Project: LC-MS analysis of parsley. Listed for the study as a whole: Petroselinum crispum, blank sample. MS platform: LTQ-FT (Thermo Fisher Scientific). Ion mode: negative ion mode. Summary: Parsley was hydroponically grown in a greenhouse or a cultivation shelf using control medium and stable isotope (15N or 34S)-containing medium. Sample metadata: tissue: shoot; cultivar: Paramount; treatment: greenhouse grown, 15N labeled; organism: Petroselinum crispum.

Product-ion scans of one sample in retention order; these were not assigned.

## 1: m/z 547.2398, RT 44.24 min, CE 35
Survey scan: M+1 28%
311.0437 14
371.2461 32
415.2651 11
443.2525 20
487.1889 30
503.3803 20
504.2906 23
505.2549 13
529.2050 100
530.3721 22

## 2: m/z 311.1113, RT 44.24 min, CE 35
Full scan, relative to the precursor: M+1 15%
147.0168 47
167.1311 7
265.0680 8
267.3342 14
268.1849 16
275.1658 10
282.0578 5
283.2022 100
293.2588 12
296.2138 11

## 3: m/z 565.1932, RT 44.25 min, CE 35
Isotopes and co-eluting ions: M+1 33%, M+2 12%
269.9179 3
327.1489 59
339.2452 100
356.7162 28
403.2966 5
505.3292 7
518.6207 9
521.2892 3
546.7249 3
547.4462 5

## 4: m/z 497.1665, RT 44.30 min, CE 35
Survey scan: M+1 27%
163.0129 100
171.0014 11
177.1531 8
189.0294 27
194.9866 12
237.0082 8
273.0776 16
325.1777 10
333.1837 65
479.2232 67

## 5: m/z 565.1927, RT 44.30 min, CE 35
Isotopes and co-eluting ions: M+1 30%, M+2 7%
271.0566 3
327.2129 60
339.2521 100
355.9583 5
356.9020 25
403.2848 3
505.1876 5
518.8243 6
521.1584 3
547.3649 5

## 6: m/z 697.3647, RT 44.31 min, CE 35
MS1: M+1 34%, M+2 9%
341.3885 9
359.3017 16
503.2706 21
520.2418 7
521.3416 38
617.4373 6
637.5019 14
661.2808 6
678.3651 47
679.4079 100

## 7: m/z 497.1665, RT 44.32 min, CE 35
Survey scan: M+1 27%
163.0099 100
164.0757 47
171.0285 13
189.1499 26
194.9807 16
273.1458 15
333.1620 49
334.1115 54
479.1881 20
480.2161 87

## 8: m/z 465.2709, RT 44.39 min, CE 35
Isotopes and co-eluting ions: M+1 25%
285.2489 26
303.3548 100
317.2324 2
327.2460 4
447.4019 37

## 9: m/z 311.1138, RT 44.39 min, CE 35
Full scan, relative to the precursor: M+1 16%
147.1281 18
205.2163 16
222.9829 10
257.1481 17
268.2247 21
275.1121 31
277.2748 18
283.1711 53
293.0519 100
295.9075 26

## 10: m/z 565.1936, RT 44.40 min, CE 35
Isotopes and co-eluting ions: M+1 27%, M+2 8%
269.0696 11
270.1443 12
327.2460 69
339.2420 100
356.8004 27
361.1801 29
403.1425 10
505.3236 15
518.8194 9
547.4003 10

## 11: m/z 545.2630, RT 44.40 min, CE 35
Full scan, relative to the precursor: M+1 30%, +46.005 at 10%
511.3399 4
527.2971 100
529.3016 3

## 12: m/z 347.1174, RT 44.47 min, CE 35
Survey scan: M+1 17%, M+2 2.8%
155.1472 20
205.1271 12
223.1103 7
259.1254 49
267.1776 100
303.1606 39
329.1576 16

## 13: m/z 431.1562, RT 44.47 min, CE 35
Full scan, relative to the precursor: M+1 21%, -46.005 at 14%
201.1072 20
269.2984 100
299.3380 26
310.8772 67
343.2274 59
370.1895 28
387.2461 28
389.3033 24
413.3416 25
416.1702 16

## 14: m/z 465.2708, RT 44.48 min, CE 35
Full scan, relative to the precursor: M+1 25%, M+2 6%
285.3260 27
303.2868 100
327.3515 3
447.3017 38

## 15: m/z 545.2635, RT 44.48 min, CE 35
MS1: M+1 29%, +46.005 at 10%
425.3511 3
511.3676 6
527.3088 100
529.2680 3

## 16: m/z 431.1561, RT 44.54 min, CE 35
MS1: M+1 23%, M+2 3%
237.1696 12
250.9622 18
269.2538 39
311.2038 44
360.9653 14
371.1590 17
385.2574 100
387.1166 45
389.2571 13
413.0887 22

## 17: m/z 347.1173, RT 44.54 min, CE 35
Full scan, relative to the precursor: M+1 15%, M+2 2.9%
155.1261 23
205.2113 11
223.0630 5
259.0325 22
267.1327 100
303.1805 25
329.1658 17

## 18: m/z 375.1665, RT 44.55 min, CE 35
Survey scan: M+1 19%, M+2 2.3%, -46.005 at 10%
153.1206 17
160.9755 22
217.1147 18
249.2554 27
253.0380 17
329.2196 94
333.0186 32
345.2161 100
346.7151 17
357.2097 92

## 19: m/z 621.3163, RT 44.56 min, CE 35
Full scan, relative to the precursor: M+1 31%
284.0786 67
285.1700 72
309.1095 12
399.1810 16
471.2183 9
489.1885 43
499.3146 25
561.2388 92
579.2702 100
603.1724 11

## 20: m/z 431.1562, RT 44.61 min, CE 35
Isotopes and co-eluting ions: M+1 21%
136.9339 25
269.1382 100
299.1432 26
311.0458 47
385.2283 95
387.4101 30
388.2983 22
389.1473 27
399.3468 21
413.1982 28

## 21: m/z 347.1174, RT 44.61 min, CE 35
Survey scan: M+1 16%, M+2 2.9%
155.0653 21
205.1364 11
223.1480 7
259.1309 14
267.1704 100
303.2124 22
329.1597 18

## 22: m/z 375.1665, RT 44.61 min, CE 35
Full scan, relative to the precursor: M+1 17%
179.0416 15
287.1852 26
327.2053 37
329.1559 100
331.2435 29
339.1597 8
345.2731 39
346.1428 9
347.0550 22
357.3383 58

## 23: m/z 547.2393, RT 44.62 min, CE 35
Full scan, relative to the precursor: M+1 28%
310.9405 48
325.1761 15
371.3049 11
385.0827 38
487.2224 13
500.5063 18
501.1087 60
503.2547 18
528.3247 100
529.2691 57

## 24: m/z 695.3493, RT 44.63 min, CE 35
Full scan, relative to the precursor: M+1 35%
269.1165 9
357.2892 11
501.3733 16
519.4045 47
563.1711 13
635.4157 13
650.4556 10
651.2661 43
659.4315 16
677.4171 100

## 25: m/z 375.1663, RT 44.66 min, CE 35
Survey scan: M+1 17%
193.1855 7
203.1055 15
287.2198 9
312.9392 10
327.1440 25
329.1499 100
331.2923 9
343.2026 8
345.3818 22
357.2037 29

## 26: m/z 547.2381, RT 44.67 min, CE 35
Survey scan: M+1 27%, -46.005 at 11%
293.0705 9
311.0473 20
325.1025 30
371.2868 14
385.1709 100
487.3499 23
501.1917 35
503.2769 10
528.3009 66
529.2538 44

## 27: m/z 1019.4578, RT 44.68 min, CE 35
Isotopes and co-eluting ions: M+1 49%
843.3590 100
1001.3035 4

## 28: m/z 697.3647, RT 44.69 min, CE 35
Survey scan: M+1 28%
359.4210 8
519.3448 6
520.4130 11
521.3685 24
637.3829 8
653.1962 10
661.3378 5
667.4852 6
678.3277 30
679.3212 100

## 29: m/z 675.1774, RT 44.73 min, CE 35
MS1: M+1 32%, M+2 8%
343.1822 22
345.3791 28
383.0632 44
511.0942 34
513.3156 78
553.2458 34
615.2175 100
631.3610 28
639.1638 22
657.4094 75

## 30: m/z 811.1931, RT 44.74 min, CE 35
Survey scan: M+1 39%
767.2101 100

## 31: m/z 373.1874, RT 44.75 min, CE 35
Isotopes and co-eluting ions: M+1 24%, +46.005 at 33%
167.9777 15
190.1744 16
193.0690 16
312.6998 20
313.3162 100
325.3339 34
329.2283 38
343.2659 80
355.2912 73
358.1638 36

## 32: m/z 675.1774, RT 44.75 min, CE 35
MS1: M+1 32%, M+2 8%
399.1694 33
512.2041 26
513.2844 54
514.1575 41
590.3132 27
615.3051 100
616.2151 27
631.2133 31
657.2380 62
658.2579 70

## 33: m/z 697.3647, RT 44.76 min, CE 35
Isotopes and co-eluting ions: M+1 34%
359.3872 14
503.3850 6
520.5371 18
521.4334 30
617.3625 7
637.4496 13
653.2448 9
667.4821 6
678.5373 39
679.4503 100

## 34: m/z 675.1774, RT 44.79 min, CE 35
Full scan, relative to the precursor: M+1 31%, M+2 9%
383.0031 34
513.2686 93
555.1742 38
585.1690 36
614.4426 34
615.2966 84
631.0734 35
652.8409 32
656.5457 43
657.3462 100

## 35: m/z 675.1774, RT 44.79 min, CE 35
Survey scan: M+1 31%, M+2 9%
495.1756 32
513.3672 44
514.4135 42
521.4402 28
556.1269 25
615.2903 37
616.2842 100
632.3336 25
657.5478 79
658.3783 34

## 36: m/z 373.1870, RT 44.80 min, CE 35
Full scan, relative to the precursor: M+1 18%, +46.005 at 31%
179.1254 23
237.0086 20
283.1458 12
313.2057 100
329.3000 18
337.2310 26
339.3285 11
343.2625 88
355.1987 82
358.1713 16

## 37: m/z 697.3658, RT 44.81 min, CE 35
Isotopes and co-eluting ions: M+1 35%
359.2483 12
503.3931 7
520.4302 10
521.4476 34
617.5193 8
637.3759 17
652.1790 6
653.2277 34
678.3362 27
679.4600 100

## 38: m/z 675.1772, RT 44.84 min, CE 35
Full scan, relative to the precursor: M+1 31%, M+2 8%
383.1612 100
511.5978 7
513.4149 14
586.7404 14
614.7314 10
615.4219 24
630.4000 6
638.8987 6
656.1275 8
657.2905 19

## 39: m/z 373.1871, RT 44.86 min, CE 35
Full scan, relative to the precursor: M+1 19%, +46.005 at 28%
193.1713 10
219.1650 12
257.2906 10
271.1324 10
285.3340 16
313.2206 100
329.3418 23
343.1422 32
355.2881 16
358.4200 12

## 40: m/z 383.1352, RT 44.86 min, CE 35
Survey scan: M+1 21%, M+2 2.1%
164.0851 24
179.0675 100
323.0886 4
326.4047 2
341.1321 4

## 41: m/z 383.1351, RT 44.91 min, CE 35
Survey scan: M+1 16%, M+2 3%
163.9912 20
179.1158 100
323.2173 7
339.3334 3
341.2456 5

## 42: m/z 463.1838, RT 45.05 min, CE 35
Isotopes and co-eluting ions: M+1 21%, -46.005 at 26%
148.8843 8
172.9953 7
175.0863 14
192.9915 100
235.0890 41
300.0394 9
301.0808 39
331.2560 18
337.1568 30
445.3178 19

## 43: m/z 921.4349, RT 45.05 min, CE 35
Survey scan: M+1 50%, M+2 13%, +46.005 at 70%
447.2216 21
475.8246 33
489.2859 33
503.4098 29
745.5356 48
759.3166 38
791.4384 47
858.9733 31
877.4246 24
903.2719 100

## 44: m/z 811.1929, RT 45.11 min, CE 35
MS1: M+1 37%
767.1694 100

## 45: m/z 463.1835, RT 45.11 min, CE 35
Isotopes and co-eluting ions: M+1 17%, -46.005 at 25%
174.9100 9
193.0936 100
235.0290 50
293.0178 6
301.1619 22
331.1788 19
337.2102 24
342.1479 7
403.2802 8
445.1740 16

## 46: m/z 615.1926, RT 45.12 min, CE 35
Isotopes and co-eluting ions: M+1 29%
215.1034 2
285.1735 4
373.2121 10
399.1349 26
417.1085 12
541.1822 100
553.2547 49
571.1607 48
597.2139 11

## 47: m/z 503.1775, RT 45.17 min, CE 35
160.9475 6
233.1907 2
371.2424 100
457.2154 9
458.3479 3

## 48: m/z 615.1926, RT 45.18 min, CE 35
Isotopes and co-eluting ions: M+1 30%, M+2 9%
285.1694 3
373.2826 10
399.1284 25
417.1667 12
541.2191 100
553.2089 48
571.3144 47
597.1754 12

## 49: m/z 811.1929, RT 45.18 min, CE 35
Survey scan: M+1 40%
635.4839 6
731.4896 3
732.4456 2
767.4067 10
768.2137 100

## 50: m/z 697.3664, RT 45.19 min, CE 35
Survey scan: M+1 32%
359.4316 10
503.3929 8
520.6805 12
521.3685 25
637.3601 38
647.3149 22
665.0950 50
667.4681 12
678.3290 33
679.2783 100

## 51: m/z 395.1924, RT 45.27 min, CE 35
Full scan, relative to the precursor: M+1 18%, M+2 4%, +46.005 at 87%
160.9898 10
233.0816 3
263.1111 100

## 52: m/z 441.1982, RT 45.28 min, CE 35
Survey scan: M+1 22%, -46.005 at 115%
297.2073 5
395.2638 100
423.2661 3

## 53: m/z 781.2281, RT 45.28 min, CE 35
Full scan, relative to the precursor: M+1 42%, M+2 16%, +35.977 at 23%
331.1919 4
736.6266 32
737.2390 100

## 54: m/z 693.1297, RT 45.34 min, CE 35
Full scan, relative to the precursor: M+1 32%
269.1787 4
417.2033 7
517.2582 6
529.4369 3
549.4354 7
603.4098 4
633.4618 4
647.2204 5
649.1888 100
675.2402 47

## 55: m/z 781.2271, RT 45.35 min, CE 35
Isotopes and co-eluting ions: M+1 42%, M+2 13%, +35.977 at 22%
331.1793 3
533.1681 3
736.4921 20
737.1990 100

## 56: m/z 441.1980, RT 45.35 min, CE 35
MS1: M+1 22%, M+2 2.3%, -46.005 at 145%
395.2056 100

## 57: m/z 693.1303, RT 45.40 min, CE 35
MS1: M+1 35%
269.1860 2
649.1215 100

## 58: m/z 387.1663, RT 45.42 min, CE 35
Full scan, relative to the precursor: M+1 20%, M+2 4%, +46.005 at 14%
181.1581 20
183.0938 15
202.9938 2
207.1986 12
225.0432 100
327.1826 79
345.2011 54

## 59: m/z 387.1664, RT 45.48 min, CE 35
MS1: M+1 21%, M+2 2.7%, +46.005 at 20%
181.1807 4
183.0889 24
225.1785 18
327.1033 100
345.1450 74

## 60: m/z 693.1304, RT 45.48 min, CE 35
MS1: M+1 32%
269.0190 2
517.4339 5
649.1205 100
675.2294 5

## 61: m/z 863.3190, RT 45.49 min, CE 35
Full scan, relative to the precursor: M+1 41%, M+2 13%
327.1763 14
345.1781 13
387.1752 100
477.0803 5
686.2318 3
687.4792 3
818.4558 9
819.3848 5
844.4725 3
845.4102 9

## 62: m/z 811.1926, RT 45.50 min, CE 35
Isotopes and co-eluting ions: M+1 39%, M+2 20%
767.2091 100

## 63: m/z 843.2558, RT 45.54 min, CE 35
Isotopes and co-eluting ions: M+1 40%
505.3915 17
593.4731 7
664.7826 6
665.4611 27
667.4963 34
679.0670 6
811.3728 14
813.6115 9
824.3494 17
825.4348 100

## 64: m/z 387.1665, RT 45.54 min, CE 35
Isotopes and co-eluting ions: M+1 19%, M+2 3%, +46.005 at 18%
183.1036 25
202.9550 3
225.1794 6
327.1630 100
345.1019 67

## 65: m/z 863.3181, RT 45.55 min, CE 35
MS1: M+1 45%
387.3150 100
525.6186 45
683.2937 26
687.6348 24
776.8091 25
801.2315 32
803.6154 30
818.9285 40
845.4323 95
847.3079 33

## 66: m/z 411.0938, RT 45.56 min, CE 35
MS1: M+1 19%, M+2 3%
201.3418 6
280.2299 9
281.2184 20
321.5002 7
367.1182 100

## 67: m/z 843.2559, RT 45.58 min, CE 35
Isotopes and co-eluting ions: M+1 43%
505.3781 6
613.2565 7
665.2455 49
667.5290 29
681.2896 6
783.3542 7
799.3967 6
813.5428 14
824.2105 26
825.4241 100

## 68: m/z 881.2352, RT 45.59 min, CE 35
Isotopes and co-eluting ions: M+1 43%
349.3143 20
399.2101 87
417.3572 33
481.4042 100
587.4302 23
663.6308 24
705.4941 22
749.1669 73
837.0833 42
863.3948 35

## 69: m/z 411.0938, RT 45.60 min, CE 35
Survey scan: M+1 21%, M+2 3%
367.1324 100

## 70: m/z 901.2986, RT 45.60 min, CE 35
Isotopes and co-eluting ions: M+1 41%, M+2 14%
378.9426 39
521.5650 46
611.3824 33
683.5074 100
797.5493 35
810.7938 33
813.6625 35
841.7205 41
857.2703 58
883.1199 99

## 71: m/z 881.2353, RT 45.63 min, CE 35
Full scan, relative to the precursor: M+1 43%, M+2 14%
349.2149 35
398.9955 15
481.3231 21
687.4321 26
718.9464 28
749.2985 36
751.1351 12
777.3943 22
791.0618 24
863.2473 100

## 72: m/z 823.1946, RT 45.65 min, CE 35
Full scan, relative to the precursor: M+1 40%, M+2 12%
367.3503 100
423.4810 43
543.2991 15
587.2175 59
647.4274 70
789.4565 23
791.2440 26
805.4340 17

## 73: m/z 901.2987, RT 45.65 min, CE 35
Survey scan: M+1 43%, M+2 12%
485.0349 49
627.1813 32
664.5363 47
681.4015 83
683.4488 100
739.4922 32
779.4175 50
822.0139 39
857.5711 65
883.0244 99

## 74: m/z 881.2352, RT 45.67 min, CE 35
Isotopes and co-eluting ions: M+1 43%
377.1838 45
481.1467 17
563.3152 100
564.7947 24
593.5868 30
719.2658 24
801.1548 46

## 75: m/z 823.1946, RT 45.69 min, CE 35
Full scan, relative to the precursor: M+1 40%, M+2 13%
525.1657 14
609.1215 32
646.2861 100
745.4301 18

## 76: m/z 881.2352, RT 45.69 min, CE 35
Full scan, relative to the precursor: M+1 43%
417.2393 100
481.0542 16
724.4064 24
752.2057 84

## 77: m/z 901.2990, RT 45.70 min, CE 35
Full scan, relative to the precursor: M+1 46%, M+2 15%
314.9157 14
403.2452 33
552.6946 15
564.3141 40
683.2368 23
707.3508 19
776.3549 20
797.6191 61
857.3350 27
883.3411 100

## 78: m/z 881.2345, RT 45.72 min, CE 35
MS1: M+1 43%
469.4214 100
478.0577 34
481.4247 38
482.2332 45
521.3837 16
792.4941 27
796.1919 51
836.5236 38
838.0066 38

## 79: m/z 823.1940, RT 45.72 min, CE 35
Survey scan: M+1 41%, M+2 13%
410.8325 100
779.7052 12
804.3236 45
805.5152 62

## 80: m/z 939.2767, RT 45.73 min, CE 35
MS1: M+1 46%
922.3469 100

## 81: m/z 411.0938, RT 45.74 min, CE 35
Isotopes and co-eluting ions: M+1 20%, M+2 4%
153.2731 6
341.1737 5
367.0473 100

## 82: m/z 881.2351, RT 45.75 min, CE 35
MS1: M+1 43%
400.2516 34
632.1313 100
706.4708 90
854.1555 87
864.3340 81

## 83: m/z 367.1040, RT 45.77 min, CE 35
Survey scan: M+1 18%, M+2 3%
117.0063 2
119.0051 100
163.0283 75

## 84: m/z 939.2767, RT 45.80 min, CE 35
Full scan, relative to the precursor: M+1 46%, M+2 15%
837.9002 100

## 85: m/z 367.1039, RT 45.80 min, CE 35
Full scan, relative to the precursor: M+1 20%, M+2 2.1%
116.9113 4
118.9897 100
162.9517 70

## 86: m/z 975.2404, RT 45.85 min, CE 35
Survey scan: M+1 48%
366.9760 14
410.9126 37
505.4991 17
651.6177 19
665.6389 11
799.5679 74
825.2650 16
885.5176 11
930.9182 12
957.3674 100

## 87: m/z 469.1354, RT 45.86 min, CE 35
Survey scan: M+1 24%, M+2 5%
163.0825 5
164.0704 5
305.1341 3
306.1470 4
325.1019 53
326.1111 100
367.1411 9
368.1461 28
408.2623 6

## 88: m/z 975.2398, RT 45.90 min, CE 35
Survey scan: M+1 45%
367.1782 65
411.0735 89
563.2712 25
781.3575 16
799.5512 44
913.6440 22
939.2473 15
955.8799 14
956.9283 33
957.5840 100

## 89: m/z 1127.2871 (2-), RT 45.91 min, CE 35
563.1947 100

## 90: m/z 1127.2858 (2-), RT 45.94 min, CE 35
413.5845 3
563.2988 100
988.7371 6

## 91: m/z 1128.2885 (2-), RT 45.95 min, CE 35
563.0345 73
564.1826 100
948.2549 26

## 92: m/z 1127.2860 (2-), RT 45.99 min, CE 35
431.0273 7
563.1212 100
886.3049 4
1038.3535 3
1108.1893 5

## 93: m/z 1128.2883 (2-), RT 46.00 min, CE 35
458.2411 3
563.1438 100
564.3134 38
619.4855 7
1078.1387 3
1109.0500 5

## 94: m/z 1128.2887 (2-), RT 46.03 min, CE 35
563.2625 100
564.2551 50
817.3584 5
951.9106 17

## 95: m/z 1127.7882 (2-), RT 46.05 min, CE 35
563.2621 100

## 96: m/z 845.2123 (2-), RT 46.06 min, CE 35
506.6323 4
507.4534 9
665.4031 4
668.4125 9
669.3885 19
765.4442 5
783.7074 4
814.4768 13
826.3903 100
827.3501 90

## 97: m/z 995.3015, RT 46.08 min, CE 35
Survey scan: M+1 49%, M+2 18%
645.6963 36
903.3987 45
977.3752 100

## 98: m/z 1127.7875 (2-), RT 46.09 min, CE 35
563.1681 100

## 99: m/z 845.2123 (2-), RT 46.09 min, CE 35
506.3274 7
507.4675 12
665.4002 7
667.9626 14
668.6715 22
669.5330 14
783.6428 13
808.3536 7
826.3731 100
827.4017 59

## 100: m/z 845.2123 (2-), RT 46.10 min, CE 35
337.0719 4
507.4468 15
665.6317 5
667.5325 10
669.4068 32
683.6238 10
695.1946 5
765.3771 5
827.3788 100
828.0084 7
